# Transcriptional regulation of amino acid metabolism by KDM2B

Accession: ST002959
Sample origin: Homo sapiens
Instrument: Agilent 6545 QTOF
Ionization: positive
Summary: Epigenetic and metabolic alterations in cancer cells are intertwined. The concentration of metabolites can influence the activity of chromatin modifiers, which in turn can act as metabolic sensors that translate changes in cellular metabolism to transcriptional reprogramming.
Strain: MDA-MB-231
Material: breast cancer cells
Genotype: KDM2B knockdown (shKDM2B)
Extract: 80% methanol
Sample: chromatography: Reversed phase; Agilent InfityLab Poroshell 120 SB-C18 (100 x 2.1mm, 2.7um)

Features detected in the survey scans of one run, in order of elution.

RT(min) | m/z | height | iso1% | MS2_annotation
15.48 | 425.1370 | 2.2e6 | 27 |
15.57 | 279.1584 | 2.6e7 | 17 |
15.57 | 163.0384 | 2.7e6 | - |
15.59 | 181.0492 | 3.2e6 | 13 |
15.60 | 358.2006 | 1.9e6 | 21 |
15.61 | 313.1422 | 1.9e7 | 22 |
15.61 | 91.0544 | 2.4e6 | 9 |
15.61 | 330.1686 | 1.6e6 | 20 |
15.63 | 332.3299 | 1.3e7 | 24 |
15.64 | 310.2009 | 7.7e7 | 20 |
15.64 | 307.2010 | 4.9e7 | 17 |
15.64 | 219.1736 | 3.4e7 | 16 |
15.64 | 247.1687 | 6.1e6 | 18 | C16H23O2+
15.64 | 338.2308 | 5.2e6 | 20 | C19H32NO4+
15.64 | 503.1478 | 3.2e6 | 41 |
15.64 | 329.1820 | 2.3e6 | - |
15.64 | 352.2589 | 1.6e6 | 25 |
15.64 | 306.1931 | 1.6e6 | - |
15.70 | 253.2264 | 3.8e6 | 15 |
15.74 | 200.2001 | 7.4e6 | 11 | C12H26NO+
15.82 | 291.2057 | 1.3e8 | 18 |
15.82 | 219.1736 | 1.0e8 | 17 |
15.82 | 336.2631 | 8.8e6 | 19 |
15.82 | 581.4040 | 4.3e6 | 40 |
15.82 | 323.2317 | 2.4e6 | 23 |
15.83 | 685.6049 | 5.6e6 | 58 |
15.84 | 293.1738 | 2.9e6 | 17 |
15.95 | 271.2260 | 2.2e7 | 16 |
15.95 | 285.2413 | 2.1e7 | 18 |
15.97 | 288.2520 | 8.1e6 | 18 |
15.97 | 316.2833 | 3.0e6 | 22 |
16.00 | 293.1739 | 3.2e6 | 19 |
16.00 | 284.3307 | 2.4e6 | - |
16.05 | 335.2317 | 1.7e6 | 21 |
16.07 | 399.2501 | 3.7e6 | 19 |
16.12 | 255.2312 | 1.9e6 | 18 | C16H31O2+
16.13 | 310.2365 | 8.3e6 | 20 |
16.14 | 336.2268 | 1.9e6 | 19 | C18H30N3O3+
16.15 | 319.2005 | 1.1e7 | 18 | C18H27N2O3+
16.15 | 360.3614 | 3.6e6 | 25 |
16.15 | 299.3044 | 1.6e6 | - | C18H39N2O+
16.29 | 288.2521 | 4.0e6 | 20 | C16H34NO3+
16.29 | 271.2259 | 3.1e6 | 17 |
16.29 | 285.2412 | 2.4e6 | 17 | C17H33O3+
16.30 | 304.2476 | 3.9e6 | 18 |
16.30 | 199.1686 | 1.9e6 | - |
16.38 | 360.3614 | 5.2e6 | 29 | C25H46N+
16.39 | 325.3203 | 1.6e6 | 20 |
16.43 | 284.2942 | 2.0e6 | - |
16.47 | 228.1953 | 1.4e7 | 13 | C13H26NO2+
16.47 | 271.2260 | 5.8e6 | 16 |
16.47 | 244.1900 | 3.6e6 | 15 | C13H26NO3+
16.47 | 285.2413 | 3.2e6 | 18 | C17H33O3+
16.47 | 288.2519 | 2.2e6 | 17 | C16H34NO3+
16.49 | 281.2470 | 1.7e6 | 20 | C18H33O2+
16.59 | 104.1071 | 2.2e6 | - |
16.63 | 390.2843 | 1.6e6 | - |
16.71 | 271.2258 | 3.6e6 | 16 | C16H31O3+
16.81 | 732.7386 | 2.1e7 | 56 |
16.82 | 338.3415 | 1.1e8 | 24 |
16.82 | 383.3985 | 4.1e6 | 27 |
16.82 | 316.3105 | 1.7e6 | - |
16.83 | 355.3677 | 1.7e6 | - |
16.85 | 281.2580 | 2.8e6 | 21 |
16.88 | 103.1311 | 1.7e6 | - |
16.93 | 299.2575 | 6.5e6 | 21 | C18H35O3+
16.94 | 313.2730 | 5.0e6 | 22 |
16.98 | 88.1124 | 7.7e6 | - |
16.98 | 316.2833 | 2.8e6 | 20 |
16.98 | 283.2625 | 1.8e6 | 23 | C18H35O2+
17.01 | 419.3153 | 2.1e7 | - | C26H43O4+
17.01 | 376.3418 | 6.1e6 | 28 |
17.01 | 359.3143 | 3.7e6 | - | MG 18:0, C21H42O4 [M+H]+
17.01 | 704.7072 | 2.3e6 | 49 |
17.02 | 310.3100 | 9.8e6 | 20 |
17.04 | 420.3187 | 5.6e6 | 18 |
17.04 | 251.0459 | 3.7e6 | 13 |
17.04 | 464.3720 | 2.4e6 | - |
17.04 | 363.1709 | 2.1e6 | 21 |
17.09 | 475.2955 | 2.8e6 | 33 |
17.14 | 502.3165 | 2.9e6 | 35 |
17.18 | 104.1070 | 8.0e6 | - |
17.29 | 391.2827 | 1.0e7 | 27 |
17.30 | 447.3464 | 1.6e6 | - |
17.31 | 736.5392 | 1.9e6 | - |
17.33 | 663.4515 | 1.5e7 | 42 |
17.33 | 680.4788 | 4.6e6 | 48 |
17.34 | 708.5102 | 4.1e6 | 48 |
17.39 | 665.4577 | 1.6e6 | - |
17.40 | 102.1280 | 2.3e7 | - |
17.46 | 336.3245 | 2.2e6 | 30 |
17.53 | 496.3390 | 2.8e6 | 35 | C24H51NO7P+
17.53 | 343.2626 | 1.9e6 | - |
17.55 | 825.8267 | 8.5e6 | 63 |
17.55 | 352.3201 | 1.9e6 | 20 |
17.63 | 340.3565 | 1.9e6 | 30 |
17.64 | 104.1071 | 3.2e6 | - |
17.67 | 412.4045 | 1.8e7 | - |
17.69 | 477.2915 | 2.7e6 | 30 |
17.69 | 367.3355 | 1.8e6 | - |
17.69 | 175.9847 | 1.8e6 | - |
17.70 | 494.3194 | 4.9e6 | 34 |
17.70 | 570.4548 | 3.3e6 | 32 | C29H64NO9+
17.70 | 614.4829 | 2.7e6 | 36 |
17.71 | 411.4015 | 6.1e7 | - |
17.71 | 413.4183 | 5.6e6 | - |
17.71 | 336.3255 | 2.5e6 | 27 | C22H41NO [M+H]+
17.71 | 522.3514 | 2.3e6 | 35 |
17.72 | 457.4608 | 1.7e6 | - |
17.75 | 482.4038 | 1.7e6 | - |
17.79 | 526.4316 | 2.8e6 | - |
17.79 | 444.4212 | 1.8e6 | - |
17.79 | 442.4404 | 1.7e6 | - |
17.82 | 808.8178 | 2.0e6 | - |
17.85 | 256.2623 | 4.0e6 | 19 |
17.85 | 356.3511 | 1.6e6 | 27 | C22H46NO2+
17.87 | 433.3300 | 5.1e6 | 30 |
17.88 | 456.4585 | 4.5e6 | - |
17.89 | 589.5581 | 1.6e6 | - |
17.93 | 380.3689 | 1.6e6 | - |
17.94 | 316.3106 | 3.4e6 | - |
17.95 | 200.1638 | 2.0e6 | 17 | C11H22NO2+
17.98 | 430.4435 | 3.0e7 | 29 |
17.99 | 470.4741 | 1.6e6 | - |
18.03 | 348.3096 | 9.1e6 | 21 | C19H42NO4+
18.03 | 331.2835 | 7.5e6 | 24 |
18.03 | 353.2648 | 2.7e6 | 20 |
18.03 | 313.2730 | 1.8e6 | 24 |
18.04 | 446.4168 | 1.8e6 | - |
18.04 | 632.3895 | 1.6e6 | - |
18.05 | 372.3732 | 7.1e6 | - |
18.05 | 528.4673 | 4.9e6 | - |
18.07 | 438.4399 | 2.0e6 | - |
18.07 | 366.3721 | 1.8e6 | 27 |
18.09 | 631.3852 | 3.3e6 | - |
18.10 | 540.4463 | 1.7e6 | 33 |
18.11 | 496.4196 | 1.6e6 | - |
18.12 | 584.4705 | 1.6e6 | - |
18.13 | 553.4420 | 9.9e6 | 39 |
18.13 | 666.5336 | 4.0e6 | - |
18.13 | 166.9846 | 1.9e6 | - |
18.14 | 371.3696 | 2.8e7 | - |
18.14 | 315.3066 | 1.7e7 | - |
18.15 | 513.4463 | 6.1e6 | 45 |
18.17 | 436.4315 | 4.6e7 | 32 |
18.17 | 123.0469 | 3.9e6 | - |
18.17 | 455.4263 | 2.7e6 | - |
18.17 | 441.4465 | 2.6e6 | - |
18.17 | 671.5636 | 2.5e6 | - |
18.17 | 525.4877 | 2.4e6 | - |
18.17 | 902.8170 | 2.3e6 | 81 |
18.18 | 427.4326 | 8.7e8 | 34 |
18.18 | 545.4776 | 3.9e7 | 40 |
18.18 | 527.4636 | 1.2e7 | - |
18.18 | 576.5184 | 2.9e6 | - |
18.18 | 626.4657 | 1.7e6 | 64 |
18.19 | 548.4892 | 1.7e8 | 43 |
18.19 | 559.4927 | 7.1e7 | 42 |
18.19 | 531.4621 | 1.1e7 | 42 |
18.19 | 562.5035 | 6.7e6 | 42 |
18.19 | 807.8152 | 3.1e6 | - |
18.19 | 667.5342 | 2.3e6 | - |
18.22 | 88.0760 | 8.7e6 | - |
18.22 | 409.3845 | 1.6e6 | - |
18.23 | 87.0808 | 6.0e6 | - |
18.23 | 403.2499 | 4.8e6 | 25 |
18.23 | 588.5559 | 3.1e6 | - |
18.23 | 401.3407 | 2.5e6 | 27 |
18.23 | 679.6754 | 1.6e6 | 57 |
18.25 | 539.5409 | 1.8e6 | - |
18.28 | 104.1070 | 6.5e6 | - |
18.29 | 537.5332 | 2.3e7 | 38 |
18.30 | 414.4202 | 1.9e6 | - |
18.46 | 105.0718 | 1.6e6 | - |
18.49 | 116.9858 | 5.8e6 | - |
18.50 | 100.1122 | 1.6e6 | - |
18.51 | 181.0376 | 2.9e6 | - |
18.66 | 149.0120 | 1.5e7 | - |
18.77 | 127.9791 | 2.4e6 | - |
18.79 | 192.9789 | 2.0e6 | - |
18.86 | 162.9888 | 4.7e6 | - |
18.86 | 160.0051 | 2.6e6 | - |
18.88 | 197.0100 | 4.4e6 | - |
18.90 | 164.9842 | 7.4e7 | 3 |
18.90 | 151.0050 | 2.1e7 | - |
18.90 | 118.9790 | 1.6e7 | - |
18.90 | 132.9581 | 1.5e7 | 3 |
18.90 | 173.9844 | 1.5e7 | - |
18.90 | 310.9136 | 4.2e6 | - |
18.90 | 141.9582 | 4.1e6 | 4 |
18.90 | 278.8875 | 2.9e6 | 5 |
18.91 | 131.1539 | 2.3e6 | - |
19.02 | 154.9553 | 1.9e6 | - |
19.04 | 191.1536 | 4.5e6 | - |
19.04 | 177.1380 | 2.7e6 | 12 |
19.07 | 136.9892 | 3.7e6 | - |
19.24 | 232.1799 | 2.6e6 | 14 |
19.45 | 196.0022 | 8.0e6 | - |
19.45 | 173.0283 | 7.8e6 | - |
19.99 | 187.0074 | 2.0e6 | - |
